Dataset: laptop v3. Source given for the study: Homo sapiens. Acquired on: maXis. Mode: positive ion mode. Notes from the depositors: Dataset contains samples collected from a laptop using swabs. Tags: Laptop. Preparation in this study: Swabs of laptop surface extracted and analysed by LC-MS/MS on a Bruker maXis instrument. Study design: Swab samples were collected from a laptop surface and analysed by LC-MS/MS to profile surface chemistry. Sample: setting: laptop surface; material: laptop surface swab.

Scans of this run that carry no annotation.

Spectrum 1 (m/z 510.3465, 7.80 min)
510.3462; 10000
508.3544; 479
507.3570; 573
492.0221; 202
473.3863; 198
468.3460; 407
467.3487; 1422
373.2832; 230
343.3219; 191
296.1578; 184
195.0972; 194
171.1118; 212
168.1134; 223
129.9934; 245

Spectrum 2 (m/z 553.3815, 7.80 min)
553.3831; 10000
551.4908; 133
551.3980; 875
551.0526; 249
549.6360; 155
544.4783; 124
533.3583; 142
489.3459; 272
312.2518; 124
145.0992; 180
140.0446; 139
127.0405; 126
111.0429; 128
97.0674; 124

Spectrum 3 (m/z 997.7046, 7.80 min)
997.7041; 10000
995.6738; 510
995.6161; 496
657.4520; 482
606.4142; 765
605.4227; 475
551.4051; 668
535.3431; 531
534.3633; 565
533.3820; 1523
490.3531; 703
414.6544; 427
233.1136; 1013
226.9481; 421

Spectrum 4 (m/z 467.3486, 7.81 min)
467.3502; 10000
465.8327; 611
465.3905; 665
465.3289; 882
442.3228; 583
429.3672; 597
426.2990; 611
424.3470; 665
407.2697; 570
255.1062; 773
219.0627; 719
149.0952; 611
147.1447; 814
95.1085; 665

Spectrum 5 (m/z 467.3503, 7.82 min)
467.3501; 10000
465.3622; 1323
452.0861; 662
424.3234; 864
423.3399; 625
406.3109; 1066
382.7816; 772
265.9526; 735
263.3172; 717
261.0859; 680
220.9797; 717
198.1809; 754
177.0965; 772
123.0801; 735

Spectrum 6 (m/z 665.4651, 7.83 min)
665.4657; 10000
663.5320; 1796
663.4747; 6562
662.4651; 2472
621.4010; 1885
600.4421; 1669
599.4268; 2421
410.2261; 1439
409.2476; 994
407.2416; 930
353.1943; 2013
313.2771; 1032
225.0985; 1057
205.1211; 1108

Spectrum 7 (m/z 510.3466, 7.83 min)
510.3468; 10000
508.3629; 1899
508.3508; 1477
507.4077; 2666
507.3601; 1636
468.3527; 2349
467.3495; 3220
443.2954; 1345
377.2696; 1451
267.1553; 3245
249.9838; 1451
235.0967; 1345
231.0985; 1952
149.0924; 1425

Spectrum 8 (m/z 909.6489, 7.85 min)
909.6444; 10000
907.7413; 247
907.5771; 740
906.6035; 194
905.5870; 320
665.4898; 188
613.3965; 188
597.3338; 235
399.2042; 191
381.1940; 210
362.9228; 235
308.2130; 201
265.9574; 291
139.0437; 219

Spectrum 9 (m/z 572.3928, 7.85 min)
572.3926; 10000
569.4203; 1432
513.3747; 1220
512.3670; 1220
461.2632; 1088
460.2650; 2083
400.2354; 1313
349.1424; 1127
317.1692; 2003
288.1230; 1207
266.1329; 1671
248.1265; 2612
203.1319; 1300
202.1241; 2534

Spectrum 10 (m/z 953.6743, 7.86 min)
953.6662; 10000
951.6602; 2167
951.6161; 2015
950.6953; 1663
950.6263; 1763
516.3693; 1838
491.3690; 7710
490.3606; 3198
489.3569; 4131
477.3607; 2822
383.2053; 1838
233.1155; 8438
167.8347; 1914
68.0901; 1613

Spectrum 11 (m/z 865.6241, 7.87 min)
865.6234; 10000
863.5422; 347
862.5765; 308
688.4708; 205
567.4594; 244
555.3326; 308
514.2585; 198
478.3404; 304
477.3537; 244
365.2320; 276
325.2008; 212
303.1654; 202
171.1197; 195
158.9612; 308

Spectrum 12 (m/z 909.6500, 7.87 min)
909.6446; 10000
907.5961; 1467
906.6452; 1769
906.5782; 659
905.5981; 546
599.3906; 687
563.4308; 574
547.3681; 668
531.3482; 668
451.3421; 583
303.1447; 565
249.1230; 593
243.1120; 574
197.9793; 517

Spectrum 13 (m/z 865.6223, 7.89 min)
865.6218; 10000
863.5809; 823
862.5682; 581
862.5496; 483
861.6021; 318
861.5458; 345
664.8695; 334
663.3271; 334
463.3717; 329
413.2122; 324
297.0785; 307
198.9793; 324
197.0738; 307
58.9640; 313

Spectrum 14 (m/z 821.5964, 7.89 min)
821.5956; 10000
819.5515; 592
818.5726; 282
817.5059; 204
703.4361; 167
589.4232; 173
445.2667; 233
375.2251; 175
367.2258; 199
365.1378; 207
352.2139; 170
253.1342; 216
125.1179; 173
105.0688; 213

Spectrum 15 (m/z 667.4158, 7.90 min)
665.4694; 8525
664.4670; 4207
663.9374; 1776
622.4166; 2487
621.4094; 2458
601.4330; 1858
601.4211; 1885
600.4311; 5845
599.5364; 1968
599.4272; 10000
477.3454; 2158
353.2256; 2021
107.0870; 2732
52.0274; 1694

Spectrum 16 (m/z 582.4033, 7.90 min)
582.4036; 10000
580.4215; 215
579.4259; 505
579.3885; 228
576.8717; 169
561.4406; 208
548.4702; 176
517.4237; 208
517.3656; 238
405.2410; 166
295.1487; 173
281.2389; 169
133.1016; 173
109.0611; 173

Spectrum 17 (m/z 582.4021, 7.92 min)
582.4036; 10000
579.4188; 370
579.3477; 123
571.0724; 118
546.3715; 143
517.4079; 113
501.3088; 113
444.3164; 125
363.3036; 97
261.1563; 180
238.1795; 97
213.1605; 95
141.0957; 102
129.9953; 109

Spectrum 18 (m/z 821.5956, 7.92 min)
821.5972; 10000
819.5616; 1525
817.5449; 389
817.5229; 446
617.4342; 466
563.3027; 587
477.3479; 504
463.3299; 427
389.2464; 402
337.1599; 453
300.2672; 402
249.1447; 421
227.1402; 421
123.0894; 396

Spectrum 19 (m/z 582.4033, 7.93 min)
582.4036; 10000
580.4236; 94
579.4214; 79
576.0364; 54
573.1289; 60
524.0125; 60
425.4202; 58
327.2025; 58
296.1882; 62
287.1388; 53
226.9483; 55
209.0842; 52
121.1048; 59
117.1206; 57

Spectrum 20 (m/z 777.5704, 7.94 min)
777.5688; 10000
775.5427; 1414
775.5305; 808
774.5287; 576
773.5298; 424
768.4425; 353
753.8613; 338
617.4463; 364
537.6829; 298
393.1758; 318
307.1541; 404
285.1573; 343
267.1609; 490
139.0790; 308

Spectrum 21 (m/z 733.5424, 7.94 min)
733.5423; 10000
731.4827; 737
730.4648; 172
729.5078; 182
673.4647; 193
671.5671; 158
645.4396; 241
623.4633; 185
493.3542; 158
478.3507; 244
477.2705; 155
241.1008; 158
217.1360; 161
211.0872; 201

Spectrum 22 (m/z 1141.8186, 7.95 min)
1141.8146; 10000
1139.7936; 374
1078.7009; 334
902.7778; 273
895.5869; 294
823.3759; 283
633.4297; 471
623.4568; 283
605.3883; 294
579.4155; 385
533.4020; 359
343.2551; 278
228.9541; 299
113.0951; 268

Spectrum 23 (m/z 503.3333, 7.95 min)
503.3348; 10000
501.3621; 1163
466.9183; 980
373.3286; 898
349.2675; 1816
332.7708; 1021
295.1351; 980
272.0944; 1082
265.1420; 980
264.1760; 1163
259.1615; 980
216.1059; 1000
108.8971; 1102
104.0612; 980

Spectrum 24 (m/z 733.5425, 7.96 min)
733.5421; 10000
731.5000; 838
730.4980; 209
715.4752; 223
663.4612; 227
647.4901; 248
477.3519; 352
401.2275; 323
395.2124; 227
249.1069; 277
233.0715; 227
219.0621; 198
206.0965; 201
176.0392; 212

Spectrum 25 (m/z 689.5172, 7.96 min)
689.5141; 10000
687.4874; 646
687.4414; 400
686.4745; 175
477.3517; 206
435.2799; 169
433.2225; 255
431.2180; 240
417.2302; 272
357.1070; 169
333.1677; 215
267.1254; 209
265.1105; 212
229.7609; 169

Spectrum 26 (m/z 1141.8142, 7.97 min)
1141.8160; 10000
1139.7915; 573
1139.6881; 532
1073.6508; 297
1007.7169; 287
699.4651; 297
633.4321; 657
619.4138; 370
525.2689; 307
498.9120; 281
393.1989; 292
362.9254; 313
226.9496; 427
129.9885; 281

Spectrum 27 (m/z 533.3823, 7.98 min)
533.3819; 10000
531.3590; 353
525.1142; 215
496.6940; 235
370.2420; 187
295.8151; 191
279.1627; 515
275.1333; 199
249.1036; 471
240.8198; 195
197.9791; 219
158.9698; 195
139.0413; 256
129.9908; 199

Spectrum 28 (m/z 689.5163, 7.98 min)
689.5156; 10000
687.9653; 298
687.4785; 629
685.4792; 271
629.4435; 200
557.9686; 244
434.2148; 206
433.2159; 379
431.1953; 200
361.2318; 453
359.2199; 233
335.1560; 210
331.1511; 200
208.0932; 216

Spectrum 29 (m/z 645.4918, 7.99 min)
645.4913; 10000
643.6879; 171
643.4723; 914
620.3770; 177
443.2982; 168
389.2309; 219
387.1858; 174
365.1519; 264
319.2078; 270
249.1521; 198
227.1243; 165
211.2113; 174
205.0867; 171
176.9216; 162

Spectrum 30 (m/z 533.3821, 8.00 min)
533.3809; 10000
531.3712; 236
530.3132; 167
459.2679; 144
453.8127; 150
402.1735; 173
333.1121; 147
279.1615; 161
273.1057; 179
249.1122; 492
219.1022; 248
139.0794; 170
78.1062; 144
65.9205; 199

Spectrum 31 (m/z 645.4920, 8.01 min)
645.4901; 10000
643.4681; 560
631.5714; 163
594.7945; 175
491.3647; 225
458.1096; 169
417.2458; 157
387.2255; 233
347.2190; 312
315.1587; 300
289.9896; 163
219.0596; 157
210.0841; 201
171.1198; 192

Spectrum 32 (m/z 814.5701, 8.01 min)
814.5722; 10000
812.6879; 287
812.5454; 610
811.5535; 580
810.6202; 338
810.5240; 303
780.0233; 354
760.4550; 287
753.4416; 303
744.4654; 318
533.3808; 497
286.2028; 313
233.1525; 303
226.9499; 380

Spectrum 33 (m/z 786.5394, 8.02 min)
786.5381; 10000
784.5345; 1509
783.4833; 605
782.5599; 746
679.4665; 632
547.4049; 500
533.3900; 623
485.2838; 869
427.7162; 509
389.1901; 623
362.9292; 553
273.0334; 491
226.9562; 842
223.0952; 553

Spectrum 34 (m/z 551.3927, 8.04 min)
551.3923; 10000
549.4069; 3933
548.3986; 2012
425.3221; 1403
338.1135; 1403
273.1452; 1769
259.1330; 1647
252.1926; 1464
239.1199; 2439
223.1219; 1464
161.1259; 1616
158.0988; 1494
111.0449; 1494
103.0738; 1616

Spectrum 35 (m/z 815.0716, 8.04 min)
815.0734; 10000
813.5583; 887
812.5269; 462
811.8348; 469
811.5755; 531
811.5065; 537
787.5385; 369
787.0419; 469
668.3818; 369
657.4770; 369
533.3836; 1275
505.3805; 400
298.1216; 375
144.1163; 400

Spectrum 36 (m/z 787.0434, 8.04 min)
787.0444; 10000
785.5166; 2265
784.5527; 1314
783.7576; 781
783.5499; 2106
720.5142; 679
719.5178; 804
719.3906; 838
717.4975; 917
533.3764; 1347
489.3305; 702
485.2775; 702
226.9517; 1041
157.1028; 781

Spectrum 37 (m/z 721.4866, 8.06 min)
721.4908; 10000
719.5084; 4529
719.4070; 1015
718.4954; 1992
535.3996; 730
533.3829; 2377
511.3939; 755
477.3374; 966
437.2159; 941
409.2100; 966
273.3161; 706
228.1277; 706
227.1282; 978
211.0973; 941

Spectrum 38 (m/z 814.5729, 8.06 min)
814.5720; 10000
812.6290; 475
812.5013; 386
811.5641; 617
811.5486; 508
810.6255; 386
810.5599; 662
557.4154; 411
533.3841; 475
496.4113; 379
267.1797; 424
235.1729; 527
207.1023; 540
185.1428; 399

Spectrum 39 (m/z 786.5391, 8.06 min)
786.5369; 10000
784.6251; 591
784.5900; 529
784.5375; 965
783.5463; 903
735.3060; 444
649.4912; 599
615.4254; 444
445.3344; 444
365.1421; 926
363.1414; 451
226.9540; 833
207.1080; 514
203.0305; 428

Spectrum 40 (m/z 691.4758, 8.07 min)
691.4791; 8696
689.4642; 10000
688.4661; 1583
505.3413; 1173
449.3412; 1210
434.2274; 1136
433.2144; 2012
420.2565; 1136
361.2361; 1992
267.1267; 1658
262.2622; 1322
233.0828; 1843
209.1166; 1192
123.1154; 1099

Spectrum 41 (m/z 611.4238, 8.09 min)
611.4250; 10000
609.7440; 207
609.5619; 203
609.4258; 1292
609.0988; 702
608.7493; 597
608.4498; 503
597.9166; 203
556.8848; 207
412.3699; 211
377.3467; 207
151.0755; 199
149.1217; 199
103.8788; 226

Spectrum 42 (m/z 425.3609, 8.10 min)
425.3592; 10000
411.3604; 567
331.3049; 472
207.1680; 482
175.1108; 916
159.1196; 500
150.9777; 557
123.1198; 887
121.0701; 482
119.0835; 784
115.0575; 463
113.0782; 472
95.0845; 869
71.1041; 510

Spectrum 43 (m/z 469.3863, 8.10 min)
469.3860; 10000
462.1999; 377
315.0864; 421
299.8199; 359
299.2796; 324
289.2518; 351
270.2477; 316
226.9548; 307
192.1751; 403
161.0223; 386
139.1236; 351
134.0830; 500
131.0905; 324
128.1094; 368

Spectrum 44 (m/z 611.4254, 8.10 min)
611.4248; 10000
609.7469; 226
609.4358; 558
609.3699; 207
609.0770; 242
608.7554; 244
608.4507; 160
600.9203; 144
569.8065; 128
493.3589; 135
323.1852; 139
267.1611; 130
241.9539; 139
239.1659; 142

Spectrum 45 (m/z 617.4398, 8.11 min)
617.4393; 10000
615.4718; 3052
615.4178; 5234
614.4759; 1121
477.3473; 1979
362.2036; 1044
361.1966; 5063
359.1781; 1137
358.2132; 841
335.2166; 1059
333.1731; 1262
318.2710; 857
261.1420; 1339
183.1460; 950

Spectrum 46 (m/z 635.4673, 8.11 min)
635.4601; 7632
633.9355; 1495
633.4405; 10000
632.4159; 1328
615.4197; 1160
477.3433; 1328
352.1761; 1244
351.1469; 941
247.1248; 958
226.9510; 1614
212.0707; 1042
211.0941; 2067
158.9641; 1059
90.0182; 958

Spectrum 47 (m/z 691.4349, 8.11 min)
689.4611; 10000
688.4740; 3660
687.4773; 1675
631.4191; 1794
519.3007; 2153
403.2116; 2034
363.2133; 1937
361.2356; 2129
269.0989; 3135
251.0889; 3828
233.0797; 4377
205.0875; 5215
177.0948; 1675
159.0769; 1818

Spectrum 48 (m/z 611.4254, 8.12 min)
611.4254; 10000
609.4280; 247
609.3076; 79
609.2498; 80
609.0748; 103
608.7534; 141
608.4354; 112
607.9100; 61
472.7162; 67
459.2643; 85
411.3854; 68
386.2524; 68
233.1199; 60
225.0720; 59

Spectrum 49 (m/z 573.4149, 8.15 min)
573.4125; 2529
571.4582; 405
319.1804; 547
318.1757; 2042
317.1744; 10000
315.1570; 583
291.1527; 482

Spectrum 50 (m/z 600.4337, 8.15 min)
600.4308; 6370
598.4360; 3185
598.1903; 2985
515.4061; 2837
503.3609; 3781
387.2795; 3433
360.2265; 2737
346.2762; 3185
346.2050; 5572
345.2001; 10000
319.1575; 3285
317.1742; 4628
173.1575; 5423
158.9595; 3832

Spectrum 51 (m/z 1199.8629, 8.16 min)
1199.8623; 10000
1197.8456; 1331
949.6764; 696
719.5246; 540
719.4232; 603
665.4921; 561
663.3143; 572
654.4990; 561
647.4604; 811
575.3653; 748
549.2778; 645
518.7155; 530
430.9245; 530
239.0835; 540

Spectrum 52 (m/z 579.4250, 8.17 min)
579.4271; 10000
577.4137; 6055
423.3403; 1399
369.3484; 2086
307.1887; 2239
298.3109; 1349
295.1700; 1272
293.1306; 1654
267.1144; 2367
249.1455; 1196
245.1412; 1298
211.0888; 2976
149.0940; 1272
111.1290; 1171

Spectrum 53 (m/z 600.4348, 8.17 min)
600.4348; 3883
598.4222; 4754
597.4633; 2832
596.9141; 2518
443.2980; 2553
369.2509; 2307
345.2033; 5944
326.7236; 2133
318.1800; 6399
317.1715; 10000
315.1788; 2272
307.9034; 2063
173.1484; 2796
105.1271; 2203

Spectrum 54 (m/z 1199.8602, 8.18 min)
1199.8687; 10000
1196.8235; 609
1196.2183; 609
1193.8124; 562
1034.6429; 621
723.3697; 562
649.4650; 550
634.4340; 573
577.3365; 621
477.3665; 657
319.1555; 538
226.9531; 1207
158.9703; 562
95.0562; 657

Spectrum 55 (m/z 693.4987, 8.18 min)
693.5040; 6953
691.5714; 1598
691.4819; 6890
690.9801; 5205
690.4741; 10000
689.4450; 1727
631.4313; 1987
419.2386; 1771
351.2221; 1727
269.1037; 1749
251.0874; 1512
205.0877; 1512
177.0928; 1749
153.0890; 2095

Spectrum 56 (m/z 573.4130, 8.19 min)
573.4173; 1608
571.4218; 665
337.1049; 408
319.1829; 922
318.1765; 2102
317.1724; 10000
315.1534; 520
307.1843; 481

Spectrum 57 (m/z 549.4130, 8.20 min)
549.4115; 4133
547.3995; 10000
529.3882; 1093
519.4027; 1259
434.2298; 1021
396.1820; 1045
278.8067; 1021
265.1333; 1235
247.1309; 1045
221.1273; 1069
220.8938; 1235
179.0705; 1093
165.1307; 1045
111.0470; 1164

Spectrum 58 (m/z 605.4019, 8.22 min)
605.4083; 10000
603.4194; 9111
546.3937; 2668
545.3732; 4019
493.2747; 2944
434.2612; 2515
433.2469; 2239
365.1447; 2117
317.1779; 2301
265.9642; 2454
225.0792; 5151
179.0710; 4355
137.0556; 2271
129.9863; 3220

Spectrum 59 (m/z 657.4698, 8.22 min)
657.4686; 10000
655.5030; 1160
655.4564; 2898
405.2258; 913
403.2542; 1000
402.2350; 986
401.2231; 4421
399.2224; 1624
347.2015; 1160
211.0941; 3044
207.1049; 855
184.8964; 971
167.1014; 855
137.0951; 826

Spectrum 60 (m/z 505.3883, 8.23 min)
505.3839; 10000
503.2902; 1216
489.2727; 1162
487.3877; 1216
463.3545; 1162
446.3792; 1298
445.3380; 2244
320.8869; 1378
235.0903; 1189
178.0528; 1216
156.0973; 1135
107.0849; 1135
103.1383; 1271
95.0502; 1243

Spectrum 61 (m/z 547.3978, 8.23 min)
547.3972; 10000
545.4617; 1624
545.3752; 3391
509.4088; 1453
411.3521; 1453
347.6936; 1653
306.1813; 1339
295.0735; 1339
267.1121; 1254
229.1045; 1367
161.0928; 1339
128.9523; 1282
109.0673; 1282
105.0636; 1425

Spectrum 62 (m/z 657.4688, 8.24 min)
657.4731; 10000
655.4694; 1444
655.4292; 1797
573.3949; 1166
505.3968; 1166
500.2498; 1166
405.2222; 1741
403.2000; 1278
401.2227; 4741
399.2059; 1241
361.2562; 1222
317.1706; 1426
309.1631; 1351
211.0967; 1815

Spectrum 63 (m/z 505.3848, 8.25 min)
505.3845; 10000
503.3574; 1063
462.6739; 937
462.3275; 911
449.2360; 937
423.9528; 1367
402.3878; 1038
265.9627; 1140
263.1619; 1114
243.1147; 1114
231.0981; 962
181.1197; 1038
174.1029; 1114
149.0924; 886

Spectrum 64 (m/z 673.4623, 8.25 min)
673.4631; 10000
671.4953; 1604
671.4824; 747
671.4440; 1143
538.3995; 714
537.3778; 747
533.3662; 769
419.2383; 1384
417.2303; 2571
359.2157; 659
341.2940; 659
320.1925; 912
317.1671; 1582
265.9699; 978

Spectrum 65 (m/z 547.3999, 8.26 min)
547.3940; 10000
545.4085; 870
545.3763; 2260
540.5815; 733
501.4199; 855
460.0000; 687
447.2781; 687
399.7950; 1069
394.4496; 977
291.1582; 916
248.7401; 794
230.1226; 657
165.0946; 687
158.1084; 779

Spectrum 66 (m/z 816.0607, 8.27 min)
816.0627; 10000
813.5605; 2106
801.2896; 833
800.7943; 764
791.1733; 671
715.4415; 659
616.4794; 602
575.4342; 741
517.4911; 625
415.9010; 602
369.1635; 590
321.1269; 659
233.1094; 590
184.8962; 602

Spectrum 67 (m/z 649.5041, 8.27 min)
647.7897; 3300
647.4555; 10000
646.4720; 1830
631.4749; 1896
517.3728; 1699
420.2961; 1731
393.2422; 1896
391.2462; 2124
291.1921; 1961
291.1551; 1764
282.0761; 1830
219.1003; 2908
211.0944; 2777
167.1115; 1731

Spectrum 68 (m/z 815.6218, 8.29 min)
813.6289; 8125
813.5392; 10000
561.3629; 4453
533.2766; 4297
531.3220; 4768
515.3365; 6174
501.2869; 4297
391.1965; 4219
389.1905; 5705
351.2174; 8205
323.1492; 4531
319.0552; 4375
225.1370; 5237
159.9642; 4219

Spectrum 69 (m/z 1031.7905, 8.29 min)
1029.7142; 1387
1029.6575; 2598
537.3900; 3652
535.3951; 1621
519.4083; 1953
518.3906; 3867
517.3853; 9453
515.3647; 1270
432.1603; 1230
238.9567; 1289
234.1219; 1523
233.1140; 10000
226.9517; 1426
158.9613; 1562

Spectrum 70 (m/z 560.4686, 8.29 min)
468.2554; 5354
447.3460; 5052
364.1761; 5961
307.1206; 10000
306.1762; 8083
305.2097; 6464
305.1686; 8586
277.1424; 7276
261.1917; 5757
251.0442; 5862
194.1260; 5456
193.1192; 5254
192.1198; 5254
122.1003; 6160

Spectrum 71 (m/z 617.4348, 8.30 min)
617.4359; 10000
615.4236; 1711
577.3475; 711
411.3604; 783
402.3003; 759
363.2170; 807
335.3219; 711
335.1789; 771
333.1582; 867
289.1771; 807
240.9607; 1036
142.0351; 699
109.0278; 759
91.0587; 795

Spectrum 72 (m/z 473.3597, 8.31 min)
473.3565; 10000
471.4103; 676
471.3472; 1418
471.3067; 1599
469.2714; 586
468.2985; 608
465.4061; 518
429.3582; 450
369.1220; 540
337.2216; 540
301.1364; 1058
261.9217; 563
222.1278; 1418
219.0918; 1418

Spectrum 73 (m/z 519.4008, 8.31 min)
519.4014; 3718
517.3788; 4385
517.3076; 1666
347.2823; 1384
270.3195; 1333
261.1422; 1820
251.1324; 1282
236.1318; 1512
235.1309; 4692
234.1221; 2153
233.1118; 10000
194.8387; 1307
177.1280; 1307
65.0419; 1282

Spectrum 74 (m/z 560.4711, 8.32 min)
558.4385; 1888
557.4206; 2477
513.4559; 1981
344.2578; 1796
320.1800; 1951
306.1779; 2415
305.9448; 1578
305.1711; 10000
279.1570; 1548
277.1441; 2415
251.0578; 1578
211.1305; 1703
195.1274; 1641
171.1249; 1672

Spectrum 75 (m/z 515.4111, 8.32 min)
513.4154; 1166
485.3749; 889
403.2661; 1019
330.2148; 963
277.1556; 926
235.1757; 778
235.1229; 1573
234.1182; 944
233.1518; 1777
233.1147; 10000
215.7932; 1389
184.8910; 778
143.0131; 926
106.8669; 759

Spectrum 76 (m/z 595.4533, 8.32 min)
595.4521; 10000
593.4433; 3088
487.3307; 1317
317.1748; 2505
315.1461; 1252
314.2016; 2678
313.1935; 2634
274.7048; 1166
252.8811; 1685
197.0821; 1642
185.1399; 1144
129.0201; 1231
123.1153; 1080
119.0870; 1296

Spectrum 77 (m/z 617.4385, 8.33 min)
617.4395; 10000
615.4824; 411
615.4286; 935
461.3566; 316
361.1999; 331
347.2198; 345
335.1807; 298
334.1644; 822
333.1686; 2603
305.1653; 298
244.9604; 331
243.1326; 486
240.9586; 477
233.0737; 312

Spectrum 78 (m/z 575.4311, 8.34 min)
575.4232; 10000
573.4055; 5947
531.4176; 1487
320.1945; 2095
319.1879; 4729
318.1791; 1509
301.2887; 1149
292.1521; 1802
291.1626; 1149
278.2263; 1149
264.1473; 1126
252.1548; 1104
240.9592; 1418
125.0981; 1104

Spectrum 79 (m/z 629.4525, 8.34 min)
627.4723; 10000
626.4813; 7064
626.4311; 6054
562.4202; 7613
413.3134; 5688
377.2297; 6328
371.2413; 6420
365.1071; 5871
361.1890; 5226
346.2054; 7613
345.1927; 5780
231.2123; 8162
185.1321; 5597
173.1544; 8715

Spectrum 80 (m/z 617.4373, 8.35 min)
617.4412; 10000
615.4252; 2399
614.7398; 473
614.4451; 645
549.4146; 525
362.2439; 542
334.1673; 928
333.1683; 2305
331.1562; 516
319.1834; 602
307.2751; 456
244.1532; 464
240.9577; 782
102.0770; 464

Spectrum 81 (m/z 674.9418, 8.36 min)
672.4708; 962
672.4573; 1060
671.4706; 1093
641.9553; 1661
641.4530; 3059
640.9482; 7183
640.4457; 10000
473.3642; 907
418.2412; 896
417.2245; 1180
365.1380; 2054
359.2113; 962
317.1741; 1562
226.9533; 1803

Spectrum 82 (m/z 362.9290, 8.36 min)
361.2521; 3584
361.1952; 3867
361.1434; 3774
312.1321; 3867
298.2246; 4622
295.1046; 4434
277.1824; 3491
249.1545; 4812
249.1137; 4622
229.0687; 4341
226.9510; 8115
207.1023; 3584
163.0701; 3491
158.9646; 10000

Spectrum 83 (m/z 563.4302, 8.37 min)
563.4308; 4148
561.4142; 10000
519.3713; 1346
461.4095; 1208
355.9663; 1428
325.2188; 1346
313.2819; 1236
305.1689; 2307
291.9670; 1263
282.3140; 1181
226.9502; 2693
189.1687; 1236
179.0706; 1181
158.9612; 2556

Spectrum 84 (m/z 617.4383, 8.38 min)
617.4380; 10000
615.4229; 698
614.4373; 501
574.4451; 218
517.4022; 279
363.2235; 251
361.1961; 272
335.1871; 344
334.1679; 272
333.1677; 1185
332.1577; 204
331.1524; 473
249.1076; 301
167.1274; 204

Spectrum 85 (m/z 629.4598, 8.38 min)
627.4770; 10000
627.4345; 7167
626.9290; 7167
626.4234; 7807
625.9206; 9627
615.4230; 3851
561.4164; 3904
429.2758; 4599
345.2202; 4919
345.2059; 4866
289.2372; 3690
231.1892; 7969
173.1531; 7596
115.1106; 6739

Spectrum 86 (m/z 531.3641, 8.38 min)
531.3687; 10000
528.5656; 1130
484.0011; 1229
472.3786; 1229
472.2797; 983
457.3195; 1351
421.8764; 958
358.7481; 1105
283.1466; 909
247.1156; 934
226.9490; 909
206.0592; 1007
184.8967; 1179
145.1902; 909

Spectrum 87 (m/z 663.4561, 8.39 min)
663.4562; 6304
661.5617; 1783
661.4651; 10000
506.3948; 2869
505.3818; 2756
405.2182; 1453
404.2455; 1195
391.2585; 1048
362.2411; 1140
233.0750; 2756
225.1642; 1158
201.1649; 1048
124.9335; 1066
123.1089; 1177

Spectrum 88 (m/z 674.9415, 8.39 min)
672.4955; 3377
672.4523; 2304
671.4702; 2349
641.9403; 2797
641.5464; 1835
641.4479; 3310
640.9426; 7182
640.4457; 10000
639.9496; 1700
537.3906; 1790
417.2246; 2147
365.1280; 1678
317.1696; 1722
265.9604; 3289

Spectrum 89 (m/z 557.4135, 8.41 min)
557.4143; 10000
503.3834; 4856
349.3133; 4761
311.1851; 4666
305.1794; 4570
302.1818; 5049
301.1805; 5239
299.1807; 4285
217.0840; 4666
205.0789; 4189
203.1443; 4856
180.9572; 4380
129.9845; 4951
101.1172; 5049

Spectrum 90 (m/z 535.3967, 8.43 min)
535.3945; 10000
533.3699; 1415
533.3341; 561
532.3690; 1171
531.3857; 707
477.0969; 549
409.1821; 561
315.3374; 549
297.1716; 561
291.7702; 646
281.2995; 634
248.7218; 549
159.1207; 598
133.1041; 549

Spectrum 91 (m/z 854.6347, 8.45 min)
854.6382; 10000
852.6273; 1622
852.5631; 1240
851.5854; 1851
813.3306; 1202
765.5460; 1145
609.4952; 1240
516.3401; 1164
486.3964; 1202
418.3506; 1202
261.2336; 1126
226.9476; 1107
159.9769; 1221
158.9607; 1603
